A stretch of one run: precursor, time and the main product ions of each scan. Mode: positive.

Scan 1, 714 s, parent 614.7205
1) 177.128 ... 4
2) 221.177 ... 5
3) 265.099 ... 2
4) 271.218 ... 3
5) 309.153 ... 3
6) 315.100 ... 7
7) 327.176 ... 3
8) 359.111 ... 2
9) 371.119 ... 2
10) 415.200 ... 30
11) 416.253 ... 3
12) 509.298 ... 9
13) 553.385 ... 6
14) 554.319 ... 3
15) 556.786 ... 3
16) 587.412 ... 3
17) 596.362 ... 2
18) 596.840 ... 8
19) 597.354 ... 100
20) 598.326 ... 23
21) 599.365 ... 4

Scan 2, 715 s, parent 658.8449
1) 220.775 ... 3
2) 221.156 ... 4
3) 265.022 ... 3
4) 271.108 ... 5
5) 309.146 ... 5
6) 315.040 ... 3
7) 315.296 ... 3
8) 353.160 ... 4
9) 459.253 ... 24
10) 460.294 ... 3
11) 509.339 ... 3
12) 553.238 ... 4
13) 597.365 ... 3
14) 639.412 ... 3
15) 640.460 ... 6
16) 641.368 ... 100
17) 642.318 ... 21
18) 643.405 ... 5

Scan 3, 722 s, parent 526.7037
1) 221.100 ... 2
2) 315.166 ... 5
3) 327.191 ... 13
4) 328.186 ... 3
5) 508.518 ... 3
6) 509.331 ... 100
7) 510.262 ... 25
8) 510.390 ... 3
9) 511.175 ... 2

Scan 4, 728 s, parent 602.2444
1) 212.098 ... 16
2) 224.204 ... 17
3) 241.181 ... 29
4) 269.111 ... 20
5) 284.198 ... 17
6) 298.200 ... 13
7) 397.208 ... 21
8) 467.789 ... 39
9) 481.755 ... 23
10) 510.358 ... 72
11) 524.288 ... 18
12) 538.315 ... 20
13) 545.301 ... 46
14) 545.838 ... 100
15) 546.323 ... 51
16) 550.746 ... 13
17) 581.332 ... 15
18) 582.366 ... 19
19) 583.403 ... 16
20) 585.385 ... 20
21) 592.831 ... 58
22) 593.797 ... 17

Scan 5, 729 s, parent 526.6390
1) 221.166 ... 2
2) 315.257 ... 4
3) 327.181 ... 18
4) 508.398 ... 2
5) 509.329 ... 100
6) 510.339 ... 26

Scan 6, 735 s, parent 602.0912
1) 224.218 ... 22
2) 241.162 ... 20
3) 269.166 ... 30
4) 397.239 ... 36
5) 467.833 ... 22
6) 468.247 ... 16
7) 481.780 ... 20
8) 510.304 ... 50
9) 511.326 ... 28
10) 524.287 ... 19
11) 531.370 ... 17
12) 545.332 ... 60
13) 545.802 ... 100
14) 546.377 ... 18
15) 550.341 ... 23
16) 567.296 ... 17
17) 581.379 ... 24
18) 582.356 ... 16
19) 583.311 ... 38
20) 585.418 ... 34
21) 592.792 ... 32
22) 593.320 ... 22

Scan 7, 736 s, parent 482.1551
1) 283.141 ... 4
2) 355.212 ... 100
3) 356.217 ... 18
4) 463.288 ... 2
5) 464.906 ... 3
6) 465.334 ... 37
7) 465.991 ... 2
8) 466.355 ... 6

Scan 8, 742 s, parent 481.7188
1) 283.114 ... 8
2) 355.210 ... 100
3) 356.213 ... 22
4) 357.241 ... 4
5) 409.147 ... 2
6) 421.224 ... 3
7) 423.257 ... 2
8) 463.297 ... 2
9) 464.349 ... 3
10) 464.901 ... 2
11) 465.305 ... 50
12) 466.335 ... 10

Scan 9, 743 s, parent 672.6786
1) 220.967 ... 2
2) 241.165 ... 2
3) 265.009 ... 5
4) 285.231 ... 8
5) 309.174 ... 6
6) 329.096 ... 10
7) 353.160 ... 4
8) 361.272 ... 2
9) 397.039 ... 2
10) 415.230 ... 2
11) 435.369 ... 3
12) 459.258 ... 18
13) 460.237 ... 3
14) 567.327 ... 5
15) 611.365 ... 9
16) 636.508 ... 2
17) 654.417 ... 6
18) 655.412 ... 100
19) 656.078 ... 4
20) 656.445 ... 24

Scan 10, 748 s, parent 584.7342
1) 177.033 ... 2
2) 285.041 ... 5
3) 328.822 ... 3
4) 329.024 ... 2
5) 329.267 ... 4
6) 353.156 ... 2
7) 371.189 ... 11
8) 372.272 ... 3
9) 523.315 ... 4
10) 566.400 ... 4
11) 566.727 ... 2
12) 567.370 ... 100
13) 568.348 ... 16

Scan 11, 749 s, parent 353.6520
1) 125.049 ... 7
2) 145.928 ... 6
3) 191.178 ... 14
4) 193.087 ... 6
5) 213.072 ... 18
6) 235.272 ... 11
7) 263.928 ... 10
8) 277.209 ... 16
9) 284.897 ... 6
10) 288.116 ... 7
11) 289.209 ... 13
12) 293.040 ... 14
13) 310.331 ... 12
14) 317.084 ... 5
15) 324.335 ... 11
16) 331.804 ... 30
17) 332.188 ... 16
18) 334.199 ... 100
19) 335.094 ... 37
20) 336.089 ... 6
21) 336.362 ... 15
22) 337.397 ... 11

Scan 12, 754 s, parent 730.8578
1) 221.118 ... 6
2) 223.093 ... 3
3) 265.030 ... 5
4) 283.177 ... 6
5) 298.940 ... 4
6) 299.180 ... 3
7) 309.145 ... 8
8) 343.132 ... 8
9) 352.929 ... 7
10) 353.168 ... 3
11) 415.169 ... 4
12) 459.274 ... 3
13) 493.299 ... 4
14) 503.219 ... 27
15) 504.235 ... 6
16) 537.271 ... 3
17) 625.214 ... 4
18) 669.428 ... 3
19) 712.452 ... 3
20) 713.484 ... 100
21) 714.403 ... 26
22) 715.364 ... 4

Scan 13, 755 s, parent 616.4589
1) 177.164 ... 9
2) 202.935 ... 8
3) 221.072 ... 26
4) 230.037 ... 9
5) 243.183 ... 14
6) 295.325 ... 11
7) 311.196 ... 8
8) 326.247 ... 13
9) 335.171 ... 9
10) 494.536 ... 10
11) 502.778 ... 52
12) 503.258 ... 37
13) 503.592 ... 11
14) 504.239 ... 8
15) 524.486 ... 11
16) 564.142 ... 12
17) 590.284 ... 8
18) 591.213 ... 8
19) 598.385 ... 14
20) 599.322 ... 10
21) 607.827 ... 100
22) 608.300 ... 47

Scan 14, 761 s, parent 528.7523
1) 221.109 ... 3
2) 406.259 ... 11
3) 406.745 ... 5
4) 414.754 ... 13
5) 415.234 ... 4
6) 476.377 ... 3
7) 519.831 ... 100
8) 520.273 ... 48
9) 520.793 ... 7

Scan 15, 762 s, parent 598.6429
1) 221.090 ... 3
2) 299.078 ... 3
3) 343.151 ... 2
4) 371.198 ... 21
5) 372.211 ... 4
6) 493.303 ... 2
7) 537.434 ... 2
8) 580.891 ... 6
9) 581.349 ... 100
10) 582.390 ... 13
11) 583.328 ... 2

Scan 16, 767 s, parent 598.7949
1) 177.023 ... 6
2) 211.045 ... 2
3) 221.059 ... 3
4) 283.181 ... 3
5) 299.214 ... 2
6) 342.898 ... 4
7) 343.256 ... 6
8) 344.267 ... 2
9) 371.194 ... 20
10) 372.252 ... 5
11) 493.334 ... 2
12) 537.362 ... 2
13) 580.754 ... 2
14) 581.377 ... 100
15) 582.010 ... 5
16) 582.360 ... 18

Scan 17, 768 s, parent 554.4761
1) 327.181 ... 14
2) 343.247 ... 5
3) 537.352 ... 100
4) 538.349 ... 22
5) 539.284 ... 3

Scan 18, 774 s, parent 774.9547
1) 221.143 ... 6
2) 264.920 ... 4
3) 267.169 ... 2
4) 283.258 ... 2
5) 299.185 ... 6
6) 300.308 ... 2
7) 309.132 ... 3
8) 343.065 ... 9
9) 343.276 ... 5
10) 353.128 ... 5
11) 397.163 ... 3
12) 459.154 ... 2
13) 485.152 ... 3
14) 493.406 ... 2
15) 547.231 ... 18
16) 548.195 ... 2
17) 669.470 ... 6
18) 713.390 ... 7
19) 714.398 ... 4
20) 756.653 ... 3
21) 757.480 ... 100
22) 758.456 ... 25

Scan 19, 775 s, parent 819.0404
1) 223.147 ... 4
2) 265.220 ... 7
3) 285.046 ... 4
4) 299.204 ... 5
5) 309.127 ... 14
6) 343.158 ... 15
7) 353.271 ... 7
8) 397.222 ... 10
9) 398.929 ... 6
10) 415.307 ... 4
11) 485.065 ... 5
12) 537.339 ... 4
13) 581.274 ... 6
14) 591.224 ... 26
15) 592.299 ... 6
16) 651.241 ... 4
17) 758.210 ... 7
18) 800.954 ... 4
19) 801.392 ... 100
20) 801.552 ... 13
21) 801.696 ... 4
22) 802.468 ... 42

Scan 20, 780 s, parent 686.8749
1) 219.036 ... 3
2) 221.052 ... 3
3) 265.139 ... 5
4) 292.901 ... 2
5) 299.176 ... 5
6) 309.166 ... 5
7) 327.176 ... 5
8) 342.234 ... 2
9) 343.178 ... 6
10) 344.324 ... 2
11) 371.114 ... 4
12) 372.962 ... 2
13) 459.280 ... 26
14) 460.202 ... 5
15) 625.284 ... 3
16) 626.151 ... 2
17) 668.575 ... 3
18) 669.391 ... 100
19) 670.103 ... 5
20) 670.408 ... 19

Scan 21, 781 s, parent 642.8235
1) 221.071 ... 4
2) 265.169 ... 3
3) 299.201 ... 5
4) 309.153 ... 2
5) 343.190 ... 9
6) 344.103 ... 3
7) 415.215 ... 21
8) 416.287 ... 4
9) 493.337 ... 3
10) 537.404 ... 4
11) 538.347 ... 2
12) 581.391 ... 4
13) 625.360 ... 100
14) 626.348 ... 25
15) 627.181 ... 4

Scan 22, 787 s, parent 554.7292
1) 177.006 ... 2
2) 327.176 ... 15
3) 328.194 ... 3
4) 343.204 ... 4
5) 536.654 ... 2
6) 537.383 ... 100
7) 538.276 ... 25
8) 539.371 ... 5

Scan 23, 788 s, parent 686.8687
1) 211.163 ... 4
2) 220.124 ... 3
3) 221.057 ... 7
4) 265.115 ... 3
5) 282.272 ... 4
6) 299.231 ... 7
7) 311.246 ... 4
8) 342.864 ... 3
9) 343.220 ... 9
10) 353.173 ... 6
11) 371.167 ... 4
12) 425.217 ... 4
13) 459.260 ... 19
14) 581.392 ... 6
15) 625.358 ... 3
16) 650.383 ... 4
17) 667.546 ... 8
18) 668.590 ... 5
19) 669.388 ... 100
20) 670.201 ... 10
21) 670.444 ... 11
22) 671.375 ... 4

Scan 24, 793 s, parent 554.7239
1) 177.093 ... 2
2) 327.199 ... 18
3) 343.135 ... 3
4) 449.370 ... 4
5) 536.440 ... 2
6) 537.348 ... 100
7) 538.360 ... 27
8) 539.446 ... 4

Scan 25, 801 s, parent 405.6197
1) 129.146 ... 2
2) 133.095 ... 18
3) 149.096 ... 2
4) 151.089 ... 7
5) 177.104 ... 13
6) 195.102 ... 100
7) 196.074 ... 10
8) 298.956 ... 3
9) 299.169 ... 5
10) 300.360 ... 2
11) 345.349 ... 2
12) 361.119 ... 8
13) 361.309 ... 2
14) 389.380 ... 4

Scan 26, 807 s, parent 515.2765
1) 240.297 ... 3
2) 265.053 ... 3
3) 327.272 ... 3
4) 347.212 ... 5
5) 391.348 ... 2
6) 395.337 ... 100
7) 396.383 ... 18
8) 411.351 ... 5
9) 412.291 ... 2
10) 422.477 ... 7
11) 423.459 ... 3
12) 427.160 ... 2
13) 435.333 ... 32
14) 436.301 ... 10
15) 477.374 ... 3
16) 481.293 ... 2
17) 495.338 ... 5
18) 496.334 ... 9
19) 497.264 ... 7
20) 499.291 ... 3
21) 504.781 ... 11
22) 505.294 ... 3

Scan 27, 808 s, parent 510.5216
1) 283.166 ... 13
2) 299.217 ... 2
3) 429.353 ... 5
4) 493.342 ... 100
5) 494.353 ... 23
6) 495.375 ... 4

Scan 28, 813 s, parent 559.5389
1) 221.102 ... 3
2) 239.125 ... 2
3) 439.344 ... 100
4) 440.384 ... 29
5) 441.363 ... 4
6) 455.354 ... 5
7) 479.327 ... 22
8) 480.303 ... 6

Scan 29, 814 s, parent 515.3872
1) 142.901 ... 3
2) 240.092 ... 9
3) 283.295 ... 3
4) 302.303 ... 3
5) 304.210 ... 5
6) 389.147 ... 3
7) 395.304 ... 100
8) 396.334 ... 21
9) 402.803 ... 3
10) 411.268 ... 10
11) 422.467 ... 41
12) 435.025 ... 4
13) 435.299 ... 28
14) 435.419 ... 5
15) 436.327 ... 14
16) 437.085 ... 3
17) 437.403 ... 4
18) 455.526 ... 4
19) 457.246 ... 5
20) 476.223 ... 3
21) 479.286 ... 7
22) 497.189 ... 8

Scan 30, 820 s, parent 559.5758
1) 239.123 ... 4
2) 439.339 ... 100
3) 440.331 ... 20
4) 441.373 ... 3
5) 455.317 ... 3
6) 479.306 ... 23
7) 480.334 ... 8
8) 481.295 ... 2

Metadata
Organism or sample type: Fungi
Mass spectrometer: amaZon X
Study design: Crude extracts of many fungal strains isolated from plant root endosphere were profiled by UPLC-ESI-MS/MS for chemotaxonomy. Each run is a different strain in pure culture.
Preparation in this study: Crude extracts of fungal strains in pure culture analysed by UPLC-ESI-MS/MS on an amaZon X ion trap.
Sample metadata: method: UPLC-ESI-MS/MS, amaZon X; material: crude extract of pure fungal culture; setting: root endosphere isolate
Dataset: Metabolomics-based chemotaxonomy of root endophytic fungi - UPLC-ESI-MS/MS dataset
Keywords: Endophytes, Fungi
MassIVE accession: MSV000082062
